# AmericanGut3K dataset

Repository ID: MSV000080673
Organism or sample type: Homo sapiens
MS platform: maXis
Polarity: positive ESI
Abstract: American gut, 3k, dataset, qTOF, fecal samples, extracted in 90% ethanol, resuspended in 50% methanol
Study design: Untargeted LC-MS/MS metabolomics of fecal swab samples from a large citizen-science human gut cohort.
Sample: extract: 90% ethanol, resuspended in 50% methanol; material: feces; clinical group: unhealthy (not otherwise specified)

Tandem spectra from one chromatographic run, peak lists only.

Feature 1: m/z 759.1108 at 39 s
* m/z 121.0656 intensité 155
* m/z 138.0933 intensité 107
* m/z 481.9694 intensité 73
* m/z 483.0787 intensité 61
* m/z 542.9290 intensité 56
* m/z 575.0082 intensité 51
* m/z 622.0259 intensité 1000
* m/z 623.0270 intensité 188
* m/z 624.0491 intensité 55
* m/z 664.5038 intensité 53

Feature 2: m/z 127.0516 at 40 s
* m/z 84.9603 intensité 411
* m/z 85.9930 intensité 47
* m/z 99.0474 intensité 45
* m/z 109.0397 intensité 60
* m/z 110.0179 intensité 95
* m/z 120.9809 intensité 60
* m/z 127.0497 intensité 1000

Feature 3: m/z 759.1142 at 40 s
* m/z 121.0657 intensité 282
* m/z 138.0925 intensité 424
* m/z 393.9745 intensité 70
* m/z 413.0561 intensité 77
* m/z 413.9759 intensité 102
* m/z 455.9846 intensité 104
* m/z 622.0299 intensité 1000
* m/z 623.0234 intensité 146
* m/z 624.0363 intensité 143
* m/z 721.9668 intensité 86

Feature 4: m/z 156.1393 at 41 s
* m/z 94.0392 intensité 72
* m/z 106.9907 intensité 65
* m/z 110.0162 intensité 74
* m/z 111.0606 intensité 106
* m/z 113.0821 intensité 54
* m/z 128.0215 intensité 63
* m/z 129.1049 intensité 70
* m/z 137.0601 intensité 65
* m/z 149.8392 intensité 56
* m/z 156.1379 intensité 1000

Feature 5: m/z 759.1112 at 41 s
* m/z 121.0652 intensité 313
* m/z 138.0904 intensité 316
* m/z 247.9362 intensité 46
* m/z 418.4748 intensité 45
* m/z 602.0081 intensité 47
* m/z 622.0260 intensité 1000
* m/z 623.0334 intensité 145
* m/z 624.0322 intensité 41
* m/z 633.9214 intensité 38
* m/z 677.9683 intensité 54

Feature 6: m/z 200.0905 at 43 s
* m/z 82.0671 intensité 91
* m/z 116.9283 intensité 81
* m/z 121.0636 intensité 86
* m/z 125.0704 intensité 63
* m/z 135.9475 intensité 63
* m/z 137.1069 intensité 50
* m/z 153.0866 intensité 55
* m/z 158.9637 intensité 282
* m/z 170.9657 intensité 73
* m/z 200.0898 intensité 1000

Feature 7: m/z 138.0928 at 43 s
* m/z 83.0622 intensité 58
* m/z 91.0521 intensité 58
* m/z 120.9959 intensité 39
* m/z 121.0661 intensité 1000
* m/z 122.0652 intensité 142
* m/z 126.9623 intensité 49
* m/z 138.0921 intensité 110

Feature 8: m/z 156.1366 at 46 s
* m/z 83.0500 intensité 126
* m/z 106.9897 intensité 59
* m/z 110.9729 intensité 55
* m/z 114.0658 intensité 84
* m/z 116.9788 intensité 106
* m/z 119.0226 intensité 59
* m/z 133.9465 intensité 63
* m/z 136.9785 intensité 55
* m/z 138.9987 intensité 57
* m/z 156.1386 intensité 1000

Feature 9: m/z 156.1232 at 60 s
* m/z 86.0738 intensité 63
* m/z 99.0923 intensité 100
* m/z 110.1056 intensité 72
* m/z 111.0355 intensité 116
* m/z 113.0782 intensité 113
* m/z 125.0055 intensité 100
* m/z 126.9554 intensité 122
* m/z 128.9367 intensité 78
* m/z 151.9659 intensité 50
* m/z 156.1255 intensité 1000

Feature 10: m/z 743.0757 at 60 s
* m/z 122.0564 intensité 115
* m/z 268.9269 intensité 71
* m/z 502.4836 intensité 84
* m/z 643.0259 intensité 71
* m/z 644.0054 intensité 1000
* m/z 644.9634 intensité 71
* m/z 645.0148 intensité 145
* m/z 652.0501 intensité 71
* m/z 670.6575 intensité 66
* m/z 676.0519 intensité 79

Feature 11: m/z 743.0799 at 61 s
* m/z 122.0591 intensité 464
* m/z 221.0619 intensité 124
* m/z 304.9727 intensité 98
* m/z 353.0007 intensité 124
* m/z 363.0029 intensité 88
* m/z 431.1224 intensité 121
* m/z 523.0633 intensité 101
* m/z 622.0133 intensité 101
* m/z 644.0076 intensité 1000
* m/z 644.9824 intensité 157

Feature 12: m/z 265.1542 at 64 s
* m/z 100.0766 intensité 168
* m/z 120.0799 intensité 630
* m/z 121.0825 intensité 53
* m/z 125.9789 intensité 38
* m/z 147.8278 intensité 45
* m/z 149.0642 intensité 46
* m/z 159.0038 intensité 45
* m/z 166.0866 intensité 1000
* m/z 208.1185 intensité 36
* m/z 254.0893 intensité 58
